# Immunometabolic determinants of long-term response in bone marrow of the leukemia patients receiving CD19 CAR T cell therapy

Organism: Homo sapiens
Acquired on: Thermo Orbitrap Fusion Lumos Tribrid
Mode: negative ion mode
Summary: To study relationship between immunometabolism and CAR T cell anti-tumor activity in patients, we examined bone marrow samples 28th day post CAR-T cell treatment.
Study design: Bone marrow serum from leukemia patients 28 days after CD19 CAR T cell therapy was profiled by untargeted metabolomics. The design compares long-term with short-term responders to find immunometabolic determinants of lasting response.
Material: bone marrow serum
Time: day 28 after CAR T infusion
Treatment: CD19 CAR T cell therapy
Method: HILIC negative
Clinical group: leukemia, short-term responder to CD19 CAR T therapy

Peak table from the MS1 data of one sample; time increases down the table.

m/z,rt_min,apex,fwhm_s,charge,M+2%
262.7840,6.31,6.1e4,16,-,-
168.8323,6.31,6.0e4,12,-,-
221.1547,6.32,1.3e5,45,-,-
134.9060,6.32,6.7e4,8,-,-
279.0390,6.33,1.3e5,3,-,-
183.0412,6.33,1.0e5,4,-,-
167.8367,6.33,8.9e4,21,-,-
259.0758,6.33,8.9e4,4,-,-
360.9983,6.33,7.4e4,3,-,-
306.0581,6.34,2.8e5,3,1,-
378.2417,6.34,2.6e5,3,1,-
342.9878,6.34,2.1e5,3,1,-
301.0211,6.34,1.5e5,3,-,-
246.9918,6.34,1.3e5,4,-,-
110.0247,6.34,7.9e4,20,-,-
215.8862,6.34,6.7e4,7,-,-
213.0044,6.34,6.6e4,6,-,-
213.8893,6.35,1.1e5,6,-,-
194.9939,6.35,7.0e4,6,-,-
186.0456,6.36,5.6e5,4,1,23
221.0123,6.36,5.4e5,3,-,-
99.9258,6.36,5.4e5,18,-,-
155.9521,6.36,2.3e5,6,-,-
263.6283,6.36,1.1e5,4,2,-
241.9738,6.36,1.1e5,5,-,-
270.9756,6.36,1.0e5,5,-,-
235.0452,6.36,6.8e4,6,-,-
326.8939,6.36,6.4e4,4,-,-
226.9685,6.36,6.1e4,5,-,-
528.2645,6.37,2.6e5,3,1,-
115.0208,6.37,1.4e5,5,-,-
193.8154,6.37,1.3e5,16,-,-
71.0138,6.37,1.3e5,6,-,-
234.0620,6.37,1.2e5,7,-,-
188.9497,6.37,9.6e4,5,-,-
221.8525,6.37,8.8e4,20,-,-
293.0336,6.37,8.4e4,2,-,-
223.0084,6.37,7.9e4,3,-,-
550.2468,6.37,7.3e4,3,-,-
100.9259,6.37,6.6e4,14,-,-
201.0381,6.38,3.8e5,5,1,-
257.9837,6.38,1.5e5,6,-,-
527.2143,6.38,9.9e4,3,-,-
135.0270,6.38,6.9e4,5,-,-
198.8084,6.38,6.6e4,17,-,-
347.1633,6.38,6.5e4,3,-,-
345.1557,6.38,6.1e4,6,-,-
400.0964,6.39,5.1e5,5,1,-
443.1564,6.39,9.9e4,3,-,-
129.9944,6.39,7.3e4,10,-,-
194.0459,6.40,3.0e5,4,1,-
171.0275,6.40,1.7e5,9,-,-
144.0666,6.40,1.2e5,8,-,-
376.2261,6.40,1.1e5,4,-,-
232.9762,6.40,1.1e5,6,-,-
146.9831,6.40,8.8e4,10,-,-
146.8667,6.41,2.1e5,7,-,-
169.8340,6.41,1.1e5,21,-,-
222.9684,6.41,6.4e4,22,-,-
289.0024,6.41,2.4e5,3,-,-
216.8538,6.41,1.5e5,18,-,-
173.8857,6.42,6.6e4,14,-,-
258.0749,6.43,3.1e5,4,-,-
153.8686,6.43,2.7e5,8,-,-
236.9529,6.43,2.6e5,9,-,-
230.9969,6.43,1.2e5,3,-,-
260.0720,6.43,1.0e5,4,-,-
415.1978,6.43,1.0e5,3,-,-
87.0200,6.43,8.9e4,5,-,-
171.9469,6.44,2.7e5,7,-,-
261.8924,6.44,2.6e5,9,-,-
115.0037,6.44,1.6e5,31,-,-
98.9719,6.44,1.4e5,6,-,-
171.8887,6.44,1.1e5,13,-,-
297.8692,6.44,5.9e4,7,-,-
114.9341,6.45,2.5e5,26,-,-
213.8798,6.45,7.9e4,4,-,-
117.9287,6.46,5.2e5,27,-,-
161.9137,6.46,1.4e5,25,-,-
118.9269,6.46,1.4e5,26,-,-
174.8872,6.46,9.5e4,19,-,-
264.9507,6.46,7.9e4,14,-,-
201.9061,6.46,7.8e4,14,-,-
210.8423,6.46,7.4e4,23,-,-
318.0287,6.48,1.5e5,3,-,-
121.9440,6.48,1.2e5,28,-,-
119.9469,6.49,3.6e5,34,-,-
129.0557,6.49,3.2e5,57,-,-
254.0801,6.49,1.4e5,4,-,-
281.0991,6.49,9.6e4,3,-,-
316.8904,6.49,9.1e4,11,-,-
168.9141,6.49,7.0e4,12,-,-
320.0187,6.49,6.2e4,4,-,-
274.9754,6.49,6.1e4,3,-,-
284.7750,6.49,6.0e4,13,-,-
263.9498,6.50,7.0e5,25,-,-
155.0099,6.50,4.0e5,3,-,-
111.0200,6.50,3.6e5,3,-,-
265.9470,6.50,2.3e5,25,1,-
195.9058,6.50,1.9e5,12,-,-
268.8010,6.50,1.2e5,13,-,-
250.9816,6.50,1.1e5,7,-,-
138.0196,6.50,7.4e4,48,-,-
261.0074,6.50,7.2e4,3,-,-
192.9114,6.50,6.7e4,11,-,-
299.0196,6.50,6.1e4,5,-,-
201.9967,6.50,5.9e4,6,-,-
88.0404,6.51,4.7e5,3,-,-
169.0982,6.51,2.2e5,3,-,-
223.0338,6.51,1.6e5,6,-,-
174.9340,6.51,1.0e5,12,-,-
142.9441,6.51,8.8e4,7,-,-
312.9832,6.51,7.0e4,5,-,-
339.2001,6.51,6.9e4,41,-,-
432.9539,6.51,6.8e4,9,-,-
323.0643,6.51,6.2e4,6,-,-
100.9336,6.52,8.1e5,5,-,-
129.0193,6.52,4.9e5,6,-,-
191.0198,6.52,3.9e5,8,1,-
115.9207,6.52,2.8e5,6,-,-
132.9235,6.52,1.2e5,7,-,-
222.0303,6.52,1.0e5,7,-,-
394.0555,6.52,1.0e5,5,-,-
134.8912,6.52,9.7e4,6,-,-
318.9999,6.52,9.7e4,3,-,-
353.1396,6.52,9.5e4,4,-,-
101.9337,6.52,7.9e4,5,-,-
72.0090,6.52,7.5e4,5,-,-
85.0295,6.52,6.6e4,13,-,-
221.0105,6.52,6.5e4,4,-,-
166.0719,6.52,6.3e4,5,-,-
148.0485,6.53,7.9e5,5,1,-
147.0451,6.53,4.9e5,5,-,-
261.0412,6.53,4.3e5,3,1,32
257.9837,6.53,3.2e5,6,1,-
247.0782,6.53,3.2e5,6,1,-
246.0748,6.53,2.3e5,6,-,-
277.0151,6.53,1.1e5,3,-,-
116.0505,6.53,1.1e5,4,-,-
200.0425,6.53,9.0e4,10,-,-
352.1364,6.53,8.8e4,4,-,-
239.0595,6.53,8.0e4,6,-,-
320.9971,6.53,6.0e4,4,-,-
288.9658,6.54,1.5e5,5,-,-
285.0857,6.54,1.3e5,5,-,-
99.0087,6.54,1.0e5,6,-,-
147.0299,6.54,7.7e4,7,-,-
288.0031,6.54,5.9e4,13,-,-
245.9837,6.55,1.2e5,21,-,-
210.9315,6.56,2.6e5,8,-,-
98.0247,6.56,2.5e5,10,-,-
188.0929,6.56,2.3e5,4,-,-
286.9119,6.56,9.3e4,4,-,-
243.0180,6.56,8.8e4,5,-,-
272.8832,6.56,8.7e4,8,-,-
165.0194,6.56,7.9e4,12,-,-
270.7979,6.56,7.3e4,22,-,-
156.9446,6.56,7.1e4,26,-,-
114.0196,6.56,6.6e4,13,-,-
266.8039,6.56,6.5e4,13,-,-
196.9028,6.56,6.4e4,11,-,-
117.0193,6.57,4.1e5,15,-,-
155.0018,6.57,3.6e5,20,-,-
159.9393,6.57,1.9e5,26,-,-
290.9689,6.57,1.8e5,8,-,-
242.0519,6.57,1.2e5,7,-,-
242.1763,6.57,9.3e4,42,-,-
234.9759,6.57,8.7e4,12,-,-
289.9992,6.57,7.3e4,11,-,-
300.0671,6.57,7.3e4,14,-,-
201.9575,6.57,6.7e4,6,-,-
216.0876,6.57,6.4e4,5,-,-
293.1760,6.58,5.8e5,42,1,-
146.9659,6.58,4.4e5,11,-,-
283.0786,6.58,3.8e5,4,1,-
298.0700,6.58,2.0e5,13,-,-
311.1688,6.58,1.6e5,42,1,-
244.0826,6.58,7.5e4,7,-,-
209.9342,6.58,6.1e4,8,-,-
208.9346,6.59,5.5e5,8,-,-
245.0433,6.59,2.0e5,5,-,-
127.0765,6.59,1.4e5,4,-,-
325.0890,6.59,1.3e5,5,-,-
245.1395,6.59,9.9e4,4,-,-
247.0404,6.59,7.0e4,5,-,-
192.9586,6.59,7.0e4,11,-,-
131.0906,6.60,7.3e5,5,1,-
255.0875,6.60,6.6e5,4,1,-
171.0663,6.60,5.4e5,4,1,-
190.0510,6.60,4.0e5,4,1,-
197.0819,6.60,3.6e5,4,1,-
207.0775,6.60,3.3e5,4,1,-
217.0483,6.60,3.2e5,3,-,-
181.0143,6.60,1.8e5,3,-,-
146.0611,6.60,1.3e5,4,-,-
178.0371,6.60,1.1e5,4,-,-
211.0976,6.60,1.1e5,4,-,-
219.0457,6.60,9.1e4,4,-,-
95.9761,6.60,8.6e4,4,-,-
265.0361,6.60,7.9e4,5,-,-
227.9732,6.60,7.2e4,10,-,-
131.0349,6.60,6.6e5,3,1,-
271.9630,6.60,6.1e5,3,-,-
187.0976,6.60,3.3e5,4,-,-
173.0819,6.60,3.0e5,3,-,-
272.9691,6.60,2.5e5,3,1,-
144.0454,6.60,2.4e5,5,-,-
202.9289,6.60,1.8e5,3,-,-
181.0718,6.60,1.1e5,3,-,-
243.1238,6.60,9.2e4,4,-,-
87.0452,6.60,8.9e4,4,-,-
128.0353,6.60,8.4e4,7,-,-
289.0806,6.60,8.3e4,5,-,-
203.9351,6.60,7.7e4,3,-,-
159.9457,6.60,7.2e4,3,-,-
230.0128,6.60,6.0e4,3,-,-
165.1484,6.61,1.9e5,7,-,-
185.0820,6.61,9.3e4,5,-,-
105.0162,6.62,5.1e5,3,-,-
258.1347,6.62,9.1e4,3,-,-
202.1084,6.62,6.3e4,5,-,-
112.0404,6.62,5.8e4,4,-,-
174.0771,6.63,1.1e5,3,-,-
143.0350,6.63,7.5e4,9,-,-
179.0561,6.64,2.9e5,4,1,-
159.0663,6.64,2.9e5,3,-,-
192.0296,6.64,7.9e4,20,-,-
321.1473,6.65,7.2e4,4,-,-
128.0717,6.66,1.1e5,6,-,-
176.0928,6.69,1.5e5,5,-,-
214.9964,6.69,6.5e4,11,-,-
102.0560,6.69,5.9e4,5,-,-
155.0098,6.72,1.1e5,4,-,-
111.0200,6.72,1.0e5,4,-,-
156.0527,6.73,6.4e5,19,1,-
257.0170,6.73,6.1e4,11,-,-
199.0585,6.74,8.3e5,20,1,-
357.1094,6.74,7.9e5,3,1,-
189.0405,6.74,1.9e5,4,1,-
415.0682,6.74,1.8e5,3,1,28
182.0319,6.74,1.6e5,12,-,-
113.9889,6.74,1.3e5,47,-,-
112.9891,6.74,1.3e5,28,-,-
313.1195,6.74,9.7e4,3,-,-
113.0468,6.74,8.3e4,13,-,-
439.1128,6.74,7.2e4,3,-,-
209.9342,6.74,6.6e4,7,-,-
328.1515,6.75,1.3e5,7,-,-
141.0202,6.75,6.1e4,15,-,-
88.0404,6.76,1.4e5,4,-,-
268.8010,6.76,6.4e4,6,-,-
194.9059,6.76,8.0e5,6,-,-
208.9346,6.76,6.5e5,7,-,-
119.0169,6.76,5.3e5,22,-,-
210.9315,6.76,2.7e5,7,-,-
232.9247,6.76,2.2e5,7,-,-
286.9120,6.76,1.8e5,6,-,-
218.1033,6.76,1.7e5,3,-,-
341.9662,6.76,1.5e5,7,1,-
195.9058,6.76,1.3e5,6,-,-
100.9336,6.76,1.2e5,6,-,-
288.9089,6.76,9.6e4,5,-,-
196.9019,6.76,8.2e4,7,-,-
325.0964,6.76,6.1e4,3,-,-
212.0904,6.77,9.5e5,5,1,-
131.0906,6.77,6.3e5,5,1,-
146.9659,6.77,5.1e5,7,-,-
116.9724,6.77,2.6e5,14,-,-
285.9999,6.77,2.4e5,8,1,-
170.8332,6.77,2.0e5,6,-,-
218.0934,6.77,1.5e5,12,-,-
290.9689,6.77,1.4e5,6,-,-
325.1845,6.77,1.4e5,40,-,-
168.8362,6.77,1.3e5,7,-,-
294.0936,6.77,1.1e5,4,-,-
188.0460,6.77,1.1e5,6,-,-
118.9268,6.77,1.1e5,5,-,-
72.9931,6.77,1.1e5,23,-,-
172.8305,6.77,1.0e5,7,-,-
235.9536,6.77,9.3e4,6,-,-
309.1710,6.77,8.0e4,28,-,-
182.9886,6.77,7.3e4,29,-,-
283.1641,6.77,6.4e4,3,-,-
179.0382,6.78,2.4e5,23,1,-
94.9806,6.78,1.5e5,24,-,-
272.8832,6.78,1.4e5,6,-,-
118.9695,6.79,9.1e4,14,-,-
223.0200,6.79,6.8e4,12,-,-
224.0564,6.79,6.1e4,14,-,-
217.0483,6.81,3.7e5,4,1,31
194.9886,6.81,6.9e4,16,-,-
254.9611,6.81,6.0e4,10,-,-
217.0030,6.82,4.6e5,11,1,-
96.9762,6.82,1.9e5,9,-,-
98.9719,6.82,1.8e5,9,-,-
234.9758,6.82,1.0e5,12,-,-
143.9914,6.82,8.0e4,7,-,-
256.9611,6.82,6.2e4,4,-,-
172.9579,6.83,5.4e5,8,-,-
196.9943,6.83,2.4e5,5,-,-
154.9474,6.83,1.5e5,7,-,-
202.9390,6.83,1.2e5,3,-,-
108.9019,6.83,1.0e5,2,-,-
269.0879,6.83,8.4e4,2,-,-
201.0128,6.83,6.8e4,2,-,-
110.8990,6.83,6.2e4,2,-,-
204.9363,6.83,6.2e4,3,-,-
174.9542,6.83,6.0e4,6,-,-
87.0200,6.84,5.5e5,6,-,-
132.9464,6.84,2.2e5,2,-,-
228.0643,6.84,1.9e5,4,-,-
328.9006,6.84,1.1e5,11,-,-
134.9436,6.84,8.1e4,13,-,-
330.8982,6.84,5.9e4,11,-,-
221.0307,6.84,3.2e5,2,-,-
426.8778,6.84,8.7e4,10,-,-
187.0014,6.88,4.9e5,6,1,7
132.9464,6.88,2.3e5,4,-,-
356.9415,6.88,1.6e5,4,-,-
454.9192,6.88,1.6e5,4,1,-
178.2957,6.88,1.5e5,4,-,-
436.9065,6.88,8.6e4,5,-,-
142.9752,6.89,8.2e5,5,1,8
646.8774,6.89,4.6e5,4,1,42
744.8547,6.89,1.1e5,4,1,54
156.7209,6.89,1.0e5,2,-,-
394.2519,6.89,9.8e4,5,-,-
552.8969,6.89,9.2e4,4,-,-
171.0066,6.89,9.2e4,5,-,-
97.9772,6.89,6.7e4,5,-,-
434.9483,6.90,1.7e5,11,1,26
338.9294,6.90,1.4e5,5,-,-
336.9712,6.91,2.4e5,14,-,-
184.0979,6.93,4.7e5,3,1,-
210.9626,6.93,2.6e5,8,-,-
238.9940,6.93,1.3e5,18,-,-
235.1214,6.93,8.0e4,5,-,-
221.0307,6.94,4.1e5,3,-,-
159.9653,6.94,1.0e5,7,-,-
278.1146,6.94,6.6e4,3,-,-
132.9464,6.95,1.9e5,9,-,-
196.9943,6.97,2.0e5,7,-,-
160.0615,6.97,1.9e5,4,-,-
441.9752,6.97,1.0e5,4,-,-
165.0339,6.97,6.2e4,4,-,-
154.0371,6.97,5.9e4,6,-,-
246.0207,6.98,1.0e6,4,1,8
87.0200,6.98,6.3e5,5,1,-
328.1073,6.98,2.3e5,4,1,-
248.9953,6.98,1.6e5,4,-,-
335.0509,6.98,1.6e5,3,-,-
221.9763,6.98,1.3e5,4,-,-
201.0129,6.98,7.9e4,4,-,-
223.9734,6.98,6.0e4,4,-,-
330.1229,6.99,9.7e5,4,1,4
230.0468,6.99,4.6e5,5,1,6
233.0213,6.99,1.1e5,4,-,-
319.0768,6.99,6.9e4,3,-,-
206.0023,6.99,6.0e4,5,-,-
172.9579,7.00,3.9e5,8,-,-
154.9474,7.00,1.1e5,19,-,-
217.0298,7.00,9.5e4,5,-,-
157.0870,7.00,9.4e4,23,-,-
144.0666,7.02,3.7e5,5,1,-
234.9758,7.02,1.4e5,12,-,-
232.9247,7.02,1.0e5,5,-,-
236.9528,7.02,8.3e4,5,-,-
242.0438,7.02,6.6e4,5,-,-
174.9540,7.02,6.2e4,7,-,-
146.9660,7.02,6.1e4,14,-,-
98.9719,7.02,2.4e5,10,-,-
155.0018,7.02,1.6e5,10,-,-
194.9059,7.02,8.7e4,6,-,-
155.0826,7.04,2.1e5,4,-,-
269.0991,7.04,1.0e5,6,-,-
116.0099,7.06,1.2e5,6,-,-
117.9286,7.06,1.2e5,17,-,-
123.9021,7.06,6.8e4,19,-,-
311.1098,7.07,1.3e5,6,-,-
129.0306,7.07,1.2e5,7,-,-
174.9340,7.07,9.9e4,16,-,-
86.0247,7.07,7.4e4,8,-,-
75.0087,7.08,8.1e5,22,-,-
160.0615,7.09,2.8e5,5,1,-
142.0203,7.09,2.1e5,14,-,-
339.0701,7.09,1.7e5,8,1,-
279.0487,7.09,6.3e4,8,-,-
116.9285,7.10,1.1e6,17,-,-
257.0878,7.10,7.4e5,9,1,-
302.0730,7.10,1.6e5,10,-,-
290.0100,7.10,1.5e5,9,-,-
181.0894,7.10,1.3e5,2,-,-
159.9393,7.10,1.3e5,14,-,-
143.0349,7.10,1.1e5,4,-,-
301.1142,7.10,9.4e4,6,-,-
273.0828,7.10,8.8e4,8,-,-
99.9258,7.10,7.3e4,17,-,-
342.1409,7.10,7.1e4,5,-,-
363.1511,7.11,1.6e5,7,-,-
371.1368,7.11,8.3e4,8,-,-
